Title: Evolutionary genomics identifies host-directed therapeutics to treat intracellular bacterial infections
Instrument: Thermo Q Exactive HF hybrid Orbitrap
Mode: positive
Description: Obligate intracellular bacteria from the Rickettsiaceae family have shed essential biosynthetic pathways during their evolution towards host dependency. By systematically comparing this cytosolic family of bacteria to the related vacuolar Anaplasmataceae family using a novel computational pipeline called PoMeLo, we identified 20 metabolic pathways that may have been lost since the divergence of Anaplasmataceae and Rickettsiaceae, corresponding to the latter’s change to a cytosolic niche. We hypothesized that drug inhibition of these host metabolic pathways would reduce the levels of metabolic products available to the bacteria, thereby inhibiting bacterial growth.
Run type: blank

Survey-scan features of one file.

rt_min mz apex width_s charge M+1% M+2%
5.71 272.142 1.3e5 12 - - -
5.72 60.064 1.1e6 18 - - -
5.72 60.058 3.6e5 47 - - -
5.72 248.945 1.8e5 5 - - -
5.72 216.973 1.6e5 7 - - -
5.72 394.875 1.3e5 5 - - -
5.72 182.975 1.2e5 12 - - -
5.73 487.352 8.6e5 2 1 20 -
5.73 185.165 8.1e5 5 1 15 -
5.73 130.097 5.1e5 4 1 7 -
5.73 135.129 4.5e5 5 - - -
5.73 70.065 1.9e5 7 - - -
5.73 142.959 1.0e5 2 - - -
5.73 196.155 9.3e4 4 - - -
5.73 137.141 5.4e5 3 - - -
5.74 214.033 2.1e5 36 - - -
5.75 136.135 2.1e5 4 - - -
5.75 183.985 1.3e5 7 - - -
5.75 446.259 1.2e5 5 - - -
5.76 83.060 1.3e6 3 - - -
5.76 182.994 1.2e5 6 - - -
5.77 106.086 3.6e5 38 - - -
5.77 124.059 2.0e5 57 - - -
5.77 240.207 1.3e5 20 - - -
5.77 150.077 1.0e5 10 - - -
5.78 132.077 1.5e5 27 - - -
5.78 106.032 1.2e5 8 - - -
5.78 89.071 1.0e5 18 - - -
5.78 210.112 9.1e4 8 - - -
5.78 134.117 9.1e5 4 1 7 -
5.78 358.207 3.2e5 5 - - -
5.78 402.233 1.9e5 5 - - -
5.79 241.204 4.8e5 3 2 25 -
5.79 70.065 2.0e5 7 - - -
5.79 214.112 1.3e5 5 - - -
5.79 156.113 8.6e4 2 - - -
5.80 113.964 1.1e6 15 - - -
5.81 173.128 2.0e5 4 - - -
5.81 180.022 9.2e4 12 - - -
5.81 196.119 9.1e4 16 - - -
5.82 196.155 1.3e5 7 - - -
5.82 182.976 1.1e5 19 - - -
5.82 84.081 1.1e6 5 - - -
5.82 131.930 1.7e5 51 - - -
5.83 152.057 1.1e5 14 - - -
5.84 90.091 5.2e5 4 - - -
5.84 60.058 3.6e5 3 - - -
5.84 291.243 9.9e4 3 - - -
5.85 83.060 1.1e6 6 - - -
5.85 314.181 4.2e5 5 1 16 -
5.85 103.061 3.7e5 3 - - -
5.85 140.996 2.0e5 30 - - -
5.86 84.081 9.6e5 2 - - -
5.86 105.045 8.4e4 5 - - -
5.87 61.040 9.2e5 7 - - -
5.87 182.994 1.0e5 2 - - -
5.87 84.081 9.9e5 8 - - -
5.87 90.055 2.9e5 33 - - -
5.88 60.058 3.1e5 7 - - -
5.88 145.985 1.1e5 22 - - -
5.89 214.030 1.9e5 7 - - -
5.89 214.112 1.3e5 5 - - -
5.89 135.101 8.9e5 54 - - -
5.89 129.158 1.1e5 7 - - -
5.90 123.121 2.0e5 7 - - -
5.90 89.507 9.8e4 13 - - -
5.90 322.883 8.7e4 7 - - -
5.91 60.064 1.0e6 4 - - -
5.91 75.100 1.9e5 28 - - -
5.92 114.091 9.8e5 5 - - -
5.93 196.219 8.4e4 12 - - -
5.94 112.112 1.4e6 6 - - -
5.94 83.060 9.9e5 6 - - -
5.94 254.222 2.1e5 29 - - -
5.94 107.070 1.8e5 40 - - -
5.94 120.102 1.1e5 8 - - -
5.95 214.067 1.1e5 9 - - -
5.96 60.064 7.8e5 2 - - -
5.96 61.040 6.8e5 2 - - -
5.96 214.115 8.7e4 3 - - -
5.97 310.855 1.2e5 43 - - -
5.98 114.091 9.8e5 8 - - -
5.98 60.058 3.6e5 2 - - -
5.98 235.119 2.4e5 3 - - -
5.99 196.119 8.5e4 8 - - -
6.01 106.086 1.3e6 3 1 6 -
6.01 60.058 2.6e5 2 - - -
6.02 172.119 3.7e5 3 - - -
6.03 112.112 1.2e6 2 - - -
6.03 61.040 8.2e5 28 - - -
6.03 110.020 5.6e5 10 - - -
6.03 258.127 1.2e5 28 - - -
6.04 83.060 7.8e5 3 - - -
6.05 214.149 1.6e5 6 - - -
6.06 214.101 6.3e5 105 - - -
6.06 214.112 1.2e5 4 - - -
6.07 60.064 8.5e5 3 - - -
6.07 84.081 5.2e5 11 - - -
6.07 196.183 8.5e4 7 - - -
6.08 118.086 8.2e5 55 - - -
